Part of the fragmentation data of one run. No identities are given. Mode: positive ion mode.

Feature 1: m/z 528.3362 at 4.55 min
# mass/charge;Abundance
197.153;100
493.297;23
525.222;21
467.236;14
528.344;13
198.159;12
194.907;11
189.060;9
137.031;9
151.093;8
244.169;8
327.212;8
345.179;8
445.173;8
239.156;7
446.173;7
467.066;7
173.134;7
455.243;7
474.477;7
177.109;7
135.077;6
196.117;6
460.158;6
89.057;6
279.118;6
283.223;6
353.282;6
437.197;6
439.060;6
440.519;6
467.408;6
504.025;6
507.743;6
80.054;6
309.028;6

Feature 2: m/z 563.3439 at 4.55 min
# mass/charge;Abundance
199.129;100
177.111;89
283.164;76
393.209;71
168.099;68
226.136;65
396.171;63
561.328;63
117.053;59
230.113;59
247.138;59
175.094;56
133.080;54
208.116;54
480.301;54
514.149;54
147.082;52
219.067;52
295.981;52
110.103;51
255.132;51
546.208;51
130.087;49
290.132;49
123.078;48
181.144;48
188.141;48
244.155;48
528.116;48
546.807;48
321.149;46
431.140;46
151.108;44
182.081;43
241.081;43
289.169;43

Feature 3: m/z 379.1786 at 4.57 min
# mass/charge;Abundance
319.151;100
303.031;78
217.181;73
240.158;69
275.961;69
337.719;67
348.078;67
121.104;65
160.997;65
321.161;65
181.160;63
236.083;63
247.144;63
300.231;63
337.101;63
375.958;63
177.126;59
257.101;59
300.194;59
301.164;57
361.289;57
265.077;53
189.068;51
283.200;51
261.153;47
289.227;47
320.157;47
343.237;47
370.271;47
359.264;45
374.127;45
239.165;43
249.078;43
259.117;43
361.208;43
178.120;41

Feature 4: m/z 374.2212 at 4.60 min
# mass/charge;Abundance
237.147;100
177.128;20
159.116;15
135.115;14
133.095;12
238.148;12
123.121;9
95.083;8
297.169;8
135.028;7
186.036;7
136.121;7
193.104;7
281.171;7
93.068;7
107.090;7
134.074;7
357.145;7
123.082;6
237.105;6
275.160;6
123.029;6
329.046;6
331.190;6
91.051;5
239.151;5
341.254;5
357.277;5
372.192;5
137.132;5
175.146;5
255.176;5
357.205;5
81.068;5
355.960;5
223.021;4

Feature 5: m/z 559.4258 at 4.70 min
# mass/charge;Abundance
117.090;100
541.392;86
175.133;72
233.175;53
559.424;53
542.394;40
291.213;26
557.238;12
557.323;11
300.173;10
382.190;10
468.292;10
245.159;10
128.115;9
133.092;9
192.089;9
366.173;9
465.360;9
221.149;9
384.249;9
81.065;8
289.084;8
115.073;7
157.103;7
369.175;7
507.192;7
213.148;7
251.193;7
377.214;7
123.115;7
425.307;7
437.144;7
121.104;6
347.196;6
507.241;6
517.286;6

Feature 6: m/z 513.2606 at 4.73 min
# mass/charge;Abundance
513.267;100
461.229;24
511.233;18
313.073;15
387.125;15
242.149;14
393.194;13
197.154;13
497.346;13
368.095;12
125.098;11
479.889;11
119.084;11
147.069;11
163.142;10
268.195;10
452.191;10
479.303;10
133.083;10
445.285;10
446.153;10
104.111;9
221.139;9
403.277;9
421.227;9
447.299;9
471.236;9
494.215;9
503.320;9
470.042;9
346.253;9
364.215;9
474.738;9
432.284;8
89.057;8
215.132;8

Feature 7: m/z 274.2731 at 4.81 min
# mass/charge;Abundance
274.276;100
197.135;11
172.141;10
145.062;5
204.092;5
234.128;5
140.144;5
189.104;4
198.045;4
127.111;4
153.137;4
230.107;4
82.071;4
239.141;4
157.015;3
231.250;3
256.267;3
106.084;3

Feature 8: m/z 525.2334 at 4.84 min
# mass/charge;Abundance
525.234;100
241.179;23
465.209;19
145.098;17
467.221;16
405.181;14
265.177;13
523.344;11
471.347;10
91.055;10
345.161;10
235.088;9
302.104;9
472.219;9
199.123;8
189.101;8
255.163;8
305.144;8
347.127;8
399.747;8
509.261;8
217.139;8
239.141;8
523.395;8
206.163;8
241.086;7
338.065;7
372.770;7
444.913;7
507.347;7
507.242;7
219.122;7
247.208;7
502.323;7
507.398;7
161.133;7

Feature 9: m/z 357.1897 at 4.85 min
# mass/charge;Abundance
357.189;100
355.196;13
146.068;11
137.017;9
241.158;8
272.764;8
355.259;8
257.229;7
96.085;7
125.059;7
163.073;7
313.095;7
143.139;6
161.092;6
269.086;6
193.136;6
147.074;6
341.181;5
95.083;5
247.079;5
340.147;5
298.253;5
340.066;4
341.261;4
187.149;4
338.229;4
157.030;4
354.398;4
337.254;4

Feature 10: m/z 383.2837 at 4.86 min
# mass/charge;Abundance
171.138;100
365.254;14
172.141;11
366.256;2
381.187;2

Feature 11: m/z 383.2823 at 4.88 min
# mass/charge;Abundance
171.138;100
365.252;14
172.141;13
133.085;2

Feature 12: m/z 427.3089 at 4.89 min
# mass/charge;Abundance
171.138;100
409.280;18
172.141;11
410.283;4
133.085;3
427.312;3
177.112;2

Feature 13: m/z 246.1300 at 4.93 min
# mass/charge;Abundance
246.130;100
171.139;31
124.085;26
233.067;14
183.070;12
189.046;11
149.095;10
203.143;10
215.088;9
127.113;9
146.022;8
93.954;7
163.023;7
181.033;7
174.024;7
193.123;7
203.222;7
207.056;7
174.073;6
148.085;6
176.073;5
149.126;5
227.090;5

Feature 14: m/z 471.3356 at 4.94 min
# mass/charge;Abundance
171.138;100
453.306;18
172.141;10
454.309;4
471.333;3
133.085;3
89.059;2

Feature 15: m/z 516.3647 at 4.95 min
# mass/charge;Abundance
171.137;100
514.358;25
497.332;18
172.141;11
498.335;5
89.059;4
133.085;4
177.112;2

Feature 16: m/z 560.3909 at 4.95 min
# mass/charge;Abundance
171.138;100
558.385;43
541.359;19
172.141;11
133.085;6
542.362;5
89.058;5
560.389;3
177.111;2

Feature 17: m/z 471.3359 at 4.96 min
# mass/charge;Abundance
171.137;100
453.305;19
172.140;9
454.310;6
471.336;5
133.085;4
89.059;3

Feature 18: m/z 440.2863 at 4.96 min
# mass/charge;Abundance
171.138;100
440.288;11
172.143;10
423.258;8
303.223;5
365.255;4
103.036;3
141.077;3
223.150;3
272.168;3
192.973;2
249.142;2
371.175;2
140.068;2
147.086;2
290.153;2
392.957;2
407.259;2
77.057;2
171.990;2
311.190;2
359.205;2
360.171;2

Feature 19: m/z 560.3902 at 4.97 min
# mass/charge;Abundance
171.138;100
558.386;63
541.359;29
172.141;11
542.363;7
133.085;6
89.059;5
560.390;4
177.111;3
543.366;2

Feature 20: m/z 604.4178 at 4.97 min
# mass/charge;Abundance
171.138;100
602.412;58
585.385;18
172.141;12
133.085;6
89.059;6
604.417;4
586.387;4
177.111;2

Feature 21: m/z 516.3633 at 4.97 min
# mass/charge;Abundance
171.138;100
514.359;24
497.332;19
172.141;11
498.338;5
89.059;4
133.085;3

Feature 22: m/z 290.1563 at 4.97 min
# mass/charge;Abundance
290.157;100
171.137;25
277.101;24
161.064;19
145.020;12
242.247;11
227.102;8
196.085;8
207.053;8
246.126;6
251.080;6
234.072;6
88.074;5
233.073;5
273.198;5
139.056;5
149.010;5
153.135;5
174.073;5
189.042;5
155.007;5
95.082;4
181.099;4
243.136;4
273.266;4
95.048;4
268.146;4
142.996;3
288.231;3
215.058;3
136.113;3
181.014;3
243.231;3
175.145;3
218.101;3
163.027;2

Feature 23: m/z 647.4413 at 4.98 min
# mass/charge;Abundance
171.138;100
647.441;31
629.411;19
172.141;11
89.059;8
133.085;7
630.415;6
177.113;3
631.415;2

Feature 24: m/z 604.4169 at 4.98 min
# mass/charge;Abundance
171.138;100
602.412;59
585.385;18
172.141;12
133.085;6
586.386;5
89.059;5
604.416;4
177.112;2

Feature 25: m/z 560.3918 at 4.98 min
# mass/charge;Abundance
171.138;100
558.385;45
541.359;19
172.141;10
542.362;5
133.085;5
89.059;4
560.389;3
177.111;2

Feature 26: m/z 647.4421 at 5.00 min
# mass/charge;Abundance
171.138;100
647.442;22
629.411;15
172.141;10
89.059;7
133.085;6
630.414;4
177.112;3

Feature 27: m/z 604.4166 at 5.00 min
# mass/charge;Abundance
171.138;100
602.412;55
585.385;15
172.141;12
89.059;7
586.390;5
133.085;5
604.415;3
177.111;3

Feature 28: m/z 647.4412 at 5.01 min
# mass/charge;Abundance
171.138;100
647.442;21
629.410;13
172.141;10
89.059;7
133.085;6
630.420;4
177.113;2

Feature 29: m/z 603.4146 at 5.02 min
# mass/charge;Abundance
171.138;100
603.418;17
585.386;15
172.141;9
133.085;6
89.059;5
586.386;5
177.111;3

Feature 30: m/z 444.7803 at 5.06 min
# mass/charge;Abundance
171.137;100
172.141;14
133.086;14
89.060;8
127.110;5
173.143;4
232.128;3
166.096;3
433.490;3
115.062;3
251.155;3
409.351;3
131.077;3
221.140;2
333.195;2
334.221;2
163.155;2
229.135;2
183.081;2
393.175;2
415.254;2

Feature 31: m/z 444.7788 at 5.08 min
# mass/charge;Abundance
171.138;100
172.139;18
144.077;11
127.110;10
133.084;8
207.140;7
89.061;7
265.170;6
353.246;5
385.222;5
155.099;5
81.069;5
369.232;5
415.830;5
427.303;5
173.145;4
188.098;4
101.951;4
125.092;4
219.124;4
241.137;4
409.316;4
127.095;4
385.186;4
103.054;4
169.124;4
282.099;4
399.085;4
225.059;4
136.077;4
208.138;4
209.139;4
215.147;4
360.974;4

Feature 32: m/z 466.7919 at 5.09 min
# mass/charge;Abundance
171.138;100
133.084;20
409.156;20
458.274;16
391.146;15
414.153;12
407.213;11
432.173;11
287.162;9
127.111;8
325.203;8
96.089;8
373.132;7
172.135;7
415.143;7
102.074;7
186.114;7
177.106;7
289.180;6
107.070;6
146.093;6
229.140;6
121.067;6
133.056;6
273.167;6
411.148;6
80.056;6
277.140;6
359.119;6
422.984;6
427.295;6
268.142;6
89.055;5
232.132;5
303.212;5
390.788;5

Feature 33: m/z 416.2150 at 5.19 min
# mass/charge;Abundance
119.084;100
135.080;16
120.088;11
416.213;4
221.156;4
391.145;4
409.156;3
133.064;3
91.055;3
147.067;2
260.007;2

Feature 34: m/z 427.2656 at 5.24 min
# mass/charge;Abundance
285.243;100
286.243;29
365.207;18
408.252;15
216.064;11
425.207;8
254.244;7
81.066;6
157.102;6
211.199;5
211.184;4
409.240;4
381.274;4
405.160;4
402.166;3
343.132;3
425.247;3
392.150;3
391.661;3
196.120;3
240.982;3
410.676;3
187.050;3
276.978;3
285.172;3
135.119;3
411.118;3
281.077;3
354.206;3
121.067;2
148.121;2
163.104;2
181.093;2
247.197;2
291.085;2
353.212;2

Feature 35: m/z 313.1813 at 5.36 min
# mass/charge;Abundance
85.102;100
311.260;89
185.022;82
91.054;62
109.103;37
134.998;36
278.958;34
97.107;33
303.170;31
171.008;29
104.060;28
133.098;28
200.065;28
177.025;27
280.247;27
155.138;24
297.148;24
155.099;23
179.027;22
195.047;18
279.228;18
169.035;17
255.770;17
311.117;17

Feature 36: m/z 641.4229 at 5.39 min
# mass/charge;Abundance
275.135;100
257.126;41
258.109;39
639.296;31
256.266;22
579.280;19
641.423;18
367.289;16
331.196;14
133.087;14
276.134;13
330.215;12
171.137;9
459.226;9
580.285;9
177.107;9
581.266;8
625.462;8
519.265;8
212.101;8
636.248;8
240.096;8
295.288;8
313.269;7
241.086;7
293.214;7
501.315;7
495.347;7
561.283;6
385.178;6
130.043;6
269.206;6
638.837;6
424.221;6
175.114;6
83.086;5

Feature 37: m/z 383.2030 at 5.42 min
# mass/charge;Abundance
383.204;100
381.229;15
263.159;12
320.726;11
175.133;10
183.117;9
381.142;9
134.089;7
233.158;7
107.085;7
253.123;7
229.084;6
271.208;6
273.116;6
338.232;6
381.202;6
381.261;6
211.176;6
267.108;6
268.086;6
278.094;6
281.158;6
125.095;5

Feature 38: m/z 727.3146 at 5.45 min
# mass/charge;Abundance
727.319;100
725.343;26
667.288;15
285.183;12
607.268;8
225.158;8
608.281;7
323.263;7
415.240;7
605.295;7
665.362;7
286.189;6
133.086;6
170.105;6
185.131;6
723.419;6
175.144;5
602.574;5
606.301;5
665.312;5
337.242;5
113.095;5
369.724;5
414.268;5
413.168;4
638.279;4
668.328;4
146.072;4
85.065;4
263.143;4
367.192;4
169.097;4
551.277;4
665.272;4
688.956;4
226.165;4

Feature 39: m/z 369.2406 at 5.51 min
# mass/charge;Abundance
121.064;100
345.212;83
327.201;49
135.119;40
147.082;35
135.079;28
235.168;27
333.229;20
269.190;19
145.102;19
122.070;17
91.052;15
261.184;15
346.208;15
223.172;14
367.189;13
255.172;13
367.206;12
93.068;11
247.170;11
174.092;11
171.081;11
189.165;11
253.159;11
261.157;10
285.198;10
320.132;10
97.028;9
149.071;9
229.154;9
79.052;8
192.180;8
316.270;8
352.246;8
367.272;8
121.099;8

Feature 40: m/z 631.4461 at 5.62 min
# mass/charge;Abundance
199.169;100
631.445;28
613.416;21
200.172;12
133.085;7
614.418;7
89.059;6
177.111;2

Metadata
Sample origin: Homo sapiens
MS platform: maXis
Study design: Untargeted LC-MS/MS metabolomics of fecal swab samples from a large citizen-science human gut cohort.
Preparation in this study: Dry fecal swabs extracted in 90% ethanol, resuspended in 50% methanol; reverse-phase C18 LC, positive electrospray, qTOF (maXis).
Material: feces
Clinical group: unhealthy (not otherwise specified)
Extract: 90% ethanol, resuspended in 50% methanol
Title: AmericanGut3K dataset
